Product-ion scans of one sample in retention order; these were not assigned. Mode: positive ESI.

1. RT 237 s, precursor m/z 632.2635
intense, > 30 %: 417.1489,181.0499,470.1837,399.1573,413.6544,554.7792,95.0551,205.1101,374.0958,180.0708,207.1107,303.1218,311.2116,167.0698,177.1087,284.1537,357.1401,414.2247,377.2321,131.0548,183.1032,209.0851,215.1374,191.0712,189.1319,327.1173,438.0400,205.0844.

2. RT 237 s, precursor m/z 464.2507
intense, > 30 %: 84.0822,177.0532,151.0760,245.1325,267.1743,445.1960,121.0598,247.1455,139.0519,215.0703,301.1729,221.1297,426.2256,193.1223,237.1512,433.2311,196.1007,417.1510,123.0782,125.0911,366.1220,293.2019,411.2120,133.0858,219.2153,283.1559,315.1165,292.1544.

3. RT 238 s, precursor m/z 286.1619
intense, > 30 %: 268.1493,121.0358,245.1651,256.0691,151.1689,284.1673,125.0940,166.0308. moderate, 5–30 %: 245.0749,93.0444,196.1426,259.1480,275.2474,269.1798,201.1662,251.2030,264.1805,95.0474,253.1824,233.0638,277.1471,200.0541,233.9539,245.8909. faint, ≤ 5 %: 123.1357,236.2888.

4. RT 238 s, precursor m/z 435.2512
intense, > 30 %: 140.0642,279.1529,204.0979,249.0714,207.1051,155.0702,210.0795,181.0459,275.0759,147.1147,243.1151,252.1555,267.1614,145.1035,245.1496,206.1478,211.0517,155.0950,185.1237,301.0972,213.1192,417.2974,209.0780,428.4573,373.2276,419.2567,433.2107,133.0950.

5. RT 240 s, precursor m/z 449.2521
intense, > 30 %: 449.2539,263.2184,177.1250,314.7426,446.8209,364.1279,309.1076,413.2827,276.9617,406.2286,293.1033,250.1612,306.1266,353.2028,245.1495,315.1554,159.1165,193.1279,227.1265,249.1403,274.9012,376.2175,225.1206,447.2430. moderate, 5–30 %: 351.1025,255.1632,267.1061,291.1975.

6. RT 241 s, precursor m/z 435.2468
intense, > 30 %: 433.2507,254.1353,251.1682,191.1109,99.0817,201.1408,301.1592,433.2352,325.2074,248.9270,322.2352,379.8002,157.0843,227.0605,363.2066,147.0471,239.0407,247.0955,275.1498,345.0829,113.0620,353.1803,240.9686,293.1577,431.0946,216.0978,409.9673,419.2487.

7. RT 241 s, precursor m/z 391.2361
intense, > 30 %: 355.2185,373.2222,217.1488,109.0690,118.9735,163.0802,262.1100,225.1474,375.2061,143.1048,187.0843,129.0869,203.1192,265.0923,155.0999,374.2150,389.1982,202.1683,213.1175,228.1311,231.1164,332.9824,371.2253,218.1482,375.0923,309.2090,249.0744,374.1843.

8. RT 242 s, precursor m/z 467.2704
intense, > 30 %: 467.2740. moderate, 5–30 %: 157.1265,163.0801,203.2266,220.9344,173.1049,210.1167,265.1471,266.1612,386.1175,407.2344,449.2286,237.1602,274.1400,447.2323,139.0456,121.0488,293.2051,309.1457,113.0915,277.1367,193.1294,195.0996,261.1034,328.1281,430.2938,372.9467,442.1933.

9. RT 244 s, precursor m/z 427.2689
intense, > 30 %: 425.2545,379.7416,368.2586,168.1427,401.1276,268.1692,327.0486,125.0443,183.0976,156.1487,381.0677,414.2444,322.0956,395.2567,205.1013,199.1409,375.2167,125.0954,185.1287,233.0695,394.2101,121.0990,169.0565,324.2183,412.0908,177.0847,226.1595,235.0829.

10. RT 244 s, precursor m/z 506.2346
intense, > 30 %: 309.1481,161.0645,147.0397,145.0673,310.1776,431.9654,162.0664,233.1211,221.0555,435.2148,261.1169,398.1511,195.0885,353.8264,471.2182,126.0667,251.0703,207.0647,349.2197. moderate, 5–30 %: 453.2599,368.2357,498.4726,473.2443,373.0848,399.2188,504.2635,196.9337,473.3091.

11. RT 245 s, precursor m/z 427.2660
intense, > 30 %: 427.2637. moderate, 5–30 %: 416.1442,192.0820,285.0488,124.1191,327.7033,139.0705,376.2555,295.1929,140.0686,225.0368,425.2953,137.0268,177.0477,325.1281,179.1036,395.2561,293.1710,213.1096,340.2179,397.1205,391.2526,425.2469,199.0175,404.1273,410.3010,148.0563,159.1087.

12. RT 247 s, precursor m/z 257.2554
intense, > 30 %: 212.1995,257.2570,163.0745,105.0325. moderate, 5–30 %: 213.2066,244.1014,117.0944,213.0023,164.0802,214.2313,239.1364,240.1298,212.1560,181.9911,103.1151,194.1262,220.9906,217.0249,175.1510,240.1790. faint, ≤ 5 %: 199.1017.

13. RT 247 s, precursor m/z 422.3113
intense, > 30 %: 294.1283,420.2298,385.2586,405.2511,387.1690,178.1312,351.2635,352.2727,368.2244,183.1004,264.1025,269.1859,351.3033,229.1460,385.1650,160.0806,165.0892,209.1151,281.1755,411.3003,247.1515,133.0833,251.0716,295.0256,231.2129,153.0885,311.0956,380.2339.

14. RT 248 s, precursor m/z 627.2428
intense, > 30 %: 209.0817,625.3086,261.1069,312.1066,425.2412,418.1749,210.0823,469.1928,109.0627,548.3412,175.0801,382.9720,357.1402,148.0444,559.9042,611.3863. moderate, 5–30 %: 310.0590,397.2121,191.0664,372.1183,398.1476,555.0463,220.0756,149.0523,406.1284,191.0810,313.1224,449.2066.

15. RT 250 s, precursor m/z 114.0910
intense, > 30 %: 114.0903,94.0402.

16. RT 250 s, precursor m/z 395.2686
intense, > 30 %: 118.0870. moderate, 5–30 %: 278.1929,167.0748,207.1364,270.0772,125.0644,175.1117,209.1181,219.1211,261.1197,380.2962,135.1184,324.1292,150.1026,171.0969,284.0297,233.1274,338.2301,143.0941,166.0896,211.1381,227.1683,267.1515,181.0592,261.2257,261.0972,261.1903,393.2201.

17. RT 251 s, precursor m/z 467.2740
intense, > 30 %: 467.2712,139.0464,449.2642,87.0611. moderate, 5–30 %: 134.0644,465.2426,213.9376,211.1351,121.0400,295.1349,193.1442,382.8472,421.0371,107.0829,311.0816,404.2673,451.2773,123.0406,229.1319,263.1085,182.0930,227.1322,337.1960,448.2629,151.1638,459.4346,447.2323,177.1245.

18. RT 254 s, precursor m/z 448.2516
intense, > 30 %: 413.2198,137.0921,414.2211,227.1275,292.1341,431.2267,173.0815,228.1732,189.1170,309.1635,261.1024. moderate, 5–30 %: 411.2378,151.1102,95.0841,111.0377,411.2746,125.0966,318.1374,317.1807,405.0674,228.1311,123.0805,165.0485,313.1329,141.0870,199.1468,179.0692,186.1474.

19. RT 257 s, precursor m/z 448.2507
intense, > 30 %: 227.1742,227.1245,109.0627,413.2153,123.0451,195.0664,97.0990,261.1163,125.0977,161.0984,200.0369,223.0968,218.1627,433.2432,173.0709,189.1235,235.0099,242.1734,183.1004,265.1407,414.2204,120.0600,335.1659,414.2568,378.1514,169.0669,222.1506,383.2363.

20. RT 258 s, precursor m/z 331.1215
intense, > 30 %: 149.0571,301.0451,173.1075,269.1827,167.0721,266.1061,200.1269,315.1800,191.1492,155.0997,227.1202,271.2054,167.1158,211.1293,173.0892,251.1586,123.1146,224.1163,295.1930,151.1027,137.0897,241.0764. moderate, 5–30 %: 244.1077,254.0527,258.2013,321.1332,313.2101,314.2840.

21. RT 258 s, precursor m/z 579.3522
intense, > 30 %: 579.3444,363.2063,107.0829,181.0912,396.1743,155.1071,195.1191,353.2173,260.0220,344.1637,209.0864,189.0770,441.2491,253.0240,167.0696,463.2604,183.1407,324.2578,131.0456,252.0573,256.1260,287.1167,382.2756,464.3050,483.0990,544.3586,161.0555,169.1186.

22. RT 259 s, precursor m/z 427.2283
intense, > 30 %: 427.2331,425.2344,91.0493,141.0987,132.0534. moderate, 5–30 %: 139.0752,192.0710,395.2767,205.1213,173.0605,235.0068,255.2105,231.0950,174.8749,189.0606,166.0946,209.0864,281.1756,410.2971,283.0855,115.1152,353.2211,369.1826,211.1294,182.0770,314.1712,329.1589,313.9845.

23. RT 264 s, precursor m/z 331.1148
intense, > 30 %: 149.0586,205.1326,251.1633,150.0635,247.1140,263.1245,159.1037,226.0609,238.0580,252.1645,331.1119,257.0844,315.7340,296.2253,315.2256,321.6606,123.0781,165.1199,186.1309,265.0499,271.0547,321.7354. moderate, 5–30 %: 247.0765,105.0417,271.0285,273.0975,161.0605,213.0894.

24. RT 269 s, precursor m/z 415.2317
intense, > 30 %: 415.2264,160.0606,181.0538,211.1584,189.1072,329.1411,163.1107,207.1478,379.2460,176.0389,109.0648,227.1315,231.1284,244.2196,341.1355,397.2437,208.1046,335.2242,167.0851,221.1533,231.0831,170.1310,203.0709,211.0977,229.1621. moderate, 5–30 %: 398.2744,171.1188,361.2468.

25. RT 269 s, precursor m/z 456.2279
intense, > 30 %: 456.2256,207.1364,211.1006,239.1729,117.0643,99.0500,413.9010,194.0738,276.1186,442.2647,99.0777,214.0657,399.0246,419.2706,116.0813,236.9644,454.2300,413.0870,236.8665,363.2179,385.2745,439.1848,453.4931,311.1695,110.0657,352.1386,268.1760,415.6662.

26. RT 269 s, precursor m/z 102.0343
intense, > 30 %: 88.0237,97.0286,99.5274,90.5246. moderate, 5–30 %: 79.1369.

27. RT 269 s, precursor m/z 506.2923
intense, > 30 %: 471.2407,227.1232,165.0919,325.2216,472.2649,409.7177,503.2587,161.0909,503.2926,245.1419,280.1400,210.1284,411.1958,166.1280,309.1459,153.0149,226.8777,349.2015,483.1561,216.1386,221.1503,369.1828,283.1566,291.1359,313.1399,191.0998,433.3386,171.0969.

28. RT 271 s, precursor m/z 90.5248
intense, > 30 %: 88.0235,90.5275,79.0131.

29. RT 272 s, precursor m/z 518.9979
intense, > 30 %: 289.9361,454.9501,187.1167,498.4992,179.0983,517.2244,465.3248,227.1231,337.2178,459.1405,247.9334,507.4962,483.4265,201.1574,481.2349,291.1899,292.1031,510.0475,163.1105,504.3439,170.1127,498.8410,275.1678,95.0453,148.1240,123.0781,241.0486,290.2206.

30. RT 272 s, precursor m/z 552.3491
intense, > 30 %: 447.2153,199.1494,245.1367,112.8780,151.1100,237.0927,185.0773,478.2349,125.0932,142.1290,318.1157,365.0687,491.2731,182.0849,195.0607,291.2073,518.3237,153.0516,335.0565,339.2652,503.1660,549.3790,368.1709,493.2844,550.3518,154.0196,536.3042,519.3606.

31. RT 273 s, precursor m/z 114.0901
intense, > 30 %: 114.0897. moderate, 5–30 %: 83.0354. faint, ≤ 5 %: 91.5526,85.9831.

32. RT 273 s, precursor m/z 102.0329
intense, > 30 %: 90.5243,99.5321,97.0265,88.0246.

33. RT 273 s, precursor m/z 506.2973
intense, > 30 %: 227.1200,267.1383,247.1765,126.0958,203.1303,472.2589,221.1295,145.1032,133.0879,243.1457,283.1791,179.1382,308.2027,83.0517,171.0994,393.0467,434.2202,491.2997,283.1451,140.0639,245.1398,498.4771,301.1657,376.1090,463.1662,469.3215,191.1024,335.1476.

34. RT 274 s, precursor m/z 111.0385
intense, > 30 %: 87.0030,106.0322,88.0195,100.0298. moderate, 5–30 %: 99.0144.

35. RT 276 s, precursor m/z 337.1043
intense, > 30 %: 337.1008,169.1936,153.1353,320.1294,303.2047,278.2333,321.1867,263.0860,303.1701,117.0751,156.0718,266.1380,207.1478,266.9077,308.2168,283.2093. moderate, 5–30 %: 133.1017,335.1712,212.0345,175.1510,237.2307,226.1058,308.2517.

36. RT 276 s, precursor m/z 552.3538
intense, > 30 %: 552.3463,177.1139,208.1074,197.1375,520.3514,199.1214,457.9319,323.1742,549.2866,292.2358,115.9635,446.2912,170.1283,255.1629,181.0537,485.1592,288.0607,290.2161,291.2094,327.9698,247.9742,534.3360,319.1272,349.1642,167.0725,391.2125,430.0548,481.9855.

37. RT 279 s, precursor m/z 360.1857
intense, > 30 %: 163.0764,161.1111,164.0710,118.0904,106.0343,343.2093,259.1701,297.2151,160.0955,177.1642,191.1465,341.1941,222.9395,327.2035,240.2246,223.1354. moderate, 5–30 %: 319.3332,350.2349,195.0831,293.1609,339.1702,107.0850,122.1031,305.1810,225.0936,189.1126,180.0814,211.0948.

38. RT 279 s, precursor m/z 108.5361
intense, > 30 %: 97.0285. moderate, 5–30 %: 85.0712.

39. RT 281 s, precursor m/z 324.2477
intense, > 30 %: 324.2473,295.1933,295.1660,309.2125,305.1535,219.1153,249.0839,163.0574,222.8892. moderate, 5–30 %: 289.2262,149.0523,322.1246,121.0970,175.1012,246.9612,99.0778.

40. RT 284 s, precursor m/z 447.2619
intense, > 30 %: 240.2346,259.1528,214.1093,266.1744,80.9510,185.1208,245.1447,198.1298,125.0978,386.1570,378.2483,395.2691,96.0831,209.1498,396.2855,333.1783,429.2449,241.2385,257.1357,427.1742,242.1458,332.2102,344.7027,411.2625,133.0651,428.1567,132.1106,202.1683.

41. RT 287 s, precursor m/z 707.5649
intense, > 30 %: 365.2767,707.5563,366.2817,240.2339,262.2111,239.7265,307.2647. moderate, 5–30 %: 407.2227,603.2147,705.6171,397.1960,552.3984,365.3274,621.3207,343.2904,367.3211,241.2278,351.2439,582.2351,607.1221,300.3179,368.2819,292.1884,321.2117,618.1831,705.3373,175.0511,299.3030.

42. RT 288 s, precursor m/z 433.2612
intense, > 30 %: 125.0933,139.0495,365.2897,107.0859,396.3289,397.2723,251.1839,386.2467,366.3312,378.2598,310.2164,316.7418,152.1088,197.1041,240.2347,372.1949,114.0958,207.0277,277.0343. moderate, 5–30 %: 97.1030,156.0768,99.0797,126.0512,396.2762,398.2823,399.2351,271.1859,415.1881.

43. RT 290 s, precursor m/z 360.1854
intense, > 30 %: 163.0760,105.0302,325.2430. moderate, 5–30 %: 153.1082,189.1071,343.1489,111.0795,159.1188,352.1758,171.0943,251.1302,342.2561,183.0950,215.1227,307.1915,93.0730,164.0742,261.0681,113.0640,107.0808,284.1066,317.1770,159.1915,330.9285,333.1454.

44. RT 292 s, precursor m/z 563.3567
intense, > 30 %: 563.3564,561.3468,387.2671,245.1089,97.0638,371.2524,177.0584,438.4935,191.1109,255.0614,83.0500,466.1147,140.0641,217.1393,99.0857,331.2181,561.2454,133.1018,267.2002,451.4930,262.2259,477.3273,309.1564,527.3332,531.2710,446.2704,241.1414,561.2878.

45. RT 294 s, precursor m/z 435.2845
intense, > 30 %: 435.2851. moderate, 5–30 %: 139.0522,433.2560,238.1441,97.0971,125.0934,107.0912,415.2368,330.0976,398.7706,379.1845,415.2678,219.1447,367.2146,366.0574,416.2972,312.1944,433.3098,95.0880,155.1110,225.1206,387.8425,417.2444,312.0574,353.2438,251.1683,326.2012,329.0185.

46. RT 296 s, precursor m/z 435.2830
intense, > 30 %: 177.0929,157.1018,127.0711,145.1082,249.1592,352.8927,349.2314,419.2244,417.1511,246.1528,288.9254,351.2776,133.0651,280.2267,388.8376,433.3181,373.8922,351.1770,196.0507,172.1022,227.1085,313.1787,396.4083,247.1362,404.1158,290.0212,209.9585. moderate, 5–30 %: 363.2370.

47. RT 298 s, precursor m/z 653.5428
intense, > 30 %: 338.2656. moderate, 5–30 %: 339.2718,316.2776,340.2878,338.3324,249.8278,312.0889,333.3669,176.0573,244.9160,276.1747,339.1959,436.2609,536.3231,572.7097,174.0924,223.1473,379.0760,165.0791,326.1723,250.2522,651.2245,412.2768,540.2943,295.9587,634.3910,338.1072,335.2206.

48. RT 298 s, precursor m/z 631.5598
intense, > 30 %: 316.2859,280.2604,298.2712,250.2438,144.8233,299.2956. moderate, 5–30 %: 317.2910,278.2433,338.2593,281.2679,289.8924,109.1105,336.1821,83.0880,241.9818,364.2453,213.0924,133.0811,456.2234,593.2908,193.1112,595.5397,252.2594,262.2486,315.0847,315.1976,454.1579,480.8560.

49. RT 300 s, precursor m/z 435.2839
intense, > 30 %: 435.2891,139.0509,145.1104,141.0939,236.1387,339.2469,265.1243,140.0522. moderate, 5–30 %: 99.0579,99.0796,218.0951,417.2602,433.2464,367.2560,402.2512,201.1518,247.0671,137.0943,124.9221,282.1764,118.1054,209.0489,354.0284,149.8590,391.3110.

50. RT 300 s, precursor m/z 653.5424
intense, > 30 %: 338.2630,337.1030. moderate, 5–30 %: 184.1536,538.7285,90.9753,163.1054,169.0875,369.8702,295.1963,651.1175,229.1198,107.0828,338.3358,633.4295,651.3586,339.0419,418.2841,339.2622,413.1043,424.2615,185.0746,325.1138,367.2370,375.2189,446.2448,363.1380,383.1894,193.9822.

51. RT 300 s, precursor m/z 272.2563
intense, > 30 %: 272.2552,237.2121,254.2681,270.1325,161.9093. moderate, 5–30 %: 219.1747,131.0546,256.2150,142.9560,256.2595,125.0932. faint, ≤ 5 %: 164.1022.

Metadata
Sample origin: Homo sapiens
Mass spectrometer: maXis
Run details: clinical group: healthy; method: C18 positive ESI, maXis Q-TOF; treatment: personal products resumed; time: week 9; material: skin swab, Foot
Data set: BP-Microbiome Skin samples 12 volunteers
